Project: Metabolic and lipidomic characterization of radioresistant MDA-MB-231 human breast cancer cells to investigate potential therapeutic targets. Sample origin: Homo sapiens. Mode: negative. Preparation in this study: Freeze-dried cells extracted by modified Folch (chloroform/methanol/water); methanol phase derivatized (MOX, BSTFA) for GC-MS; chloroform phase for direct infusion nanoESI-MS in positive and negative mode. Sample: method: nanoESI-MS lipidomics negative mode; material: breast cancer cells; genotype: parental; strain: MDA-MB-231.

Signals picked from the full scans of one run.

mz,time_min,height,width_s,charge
864.7,0.29,3.0e3,5,1
551.1,0.29,2.8e3,4,-
1039.7,0.29,2.7e3,5,-
508.3,0.29,2.6e3,9,-
1060.5,0.29,2.6e3,3,-
404.2,0.29,2.2e3,5,-
538.4,0.29,3.9e3,1,-
618.1,0.29,3.5e3,8,-
1038.9,0.29,2.4e3,6,-
1043.5,0.29,2.3e3,3,-
778.7,0.29,2.2e3,1,-
509.1,0.30,5.4e3,9,-
567.3,0.30,4.0e3,2,-
575.7,0.30,3.5e3,3,-
579.0,0.30,3.0e3,2,-
620.1,0.30,2.7e3,6,-
1042.2,0.30,2.5e3,3,-
862.4,0.30,2.5e3,1,-
831.1,0.30,2.3e3,6,-
636.1,0.30,2.0e3,7,-
1040.5,0.30,3.1e3,7,-
507.0,0.30,2.3e3,5,-
550.9,0.30,2.2e3,1,-
622.9,0.30,2.2e3,6,-
622.7,0.30,2.1e3,1,-
1054.5,0.30,2.0e3,3,-
809.9,0.30,3.0e3,5,-
816.4,0.30,3.0e3,8,-
883.9,0.30,2.2e3,1,1
857.6,0.30,2.1e3,6,-
552.1,0.30,3.8e3,5,-
508.5,0.30,3.5e3,2,-
864.7,0.30,3.5e3,4,-
757.6,0.30,3.2e3,8,-
512.1,0.30,2.7e3,11,-
648.1,0.30,2.2e3,6,-
835.5,0.30,5.5e3,1,-
810.1,0.30,3.2e3,12,-
1066.9,0.30,2.6e3,1,-
553.2,0.30,2.3e3,6,-
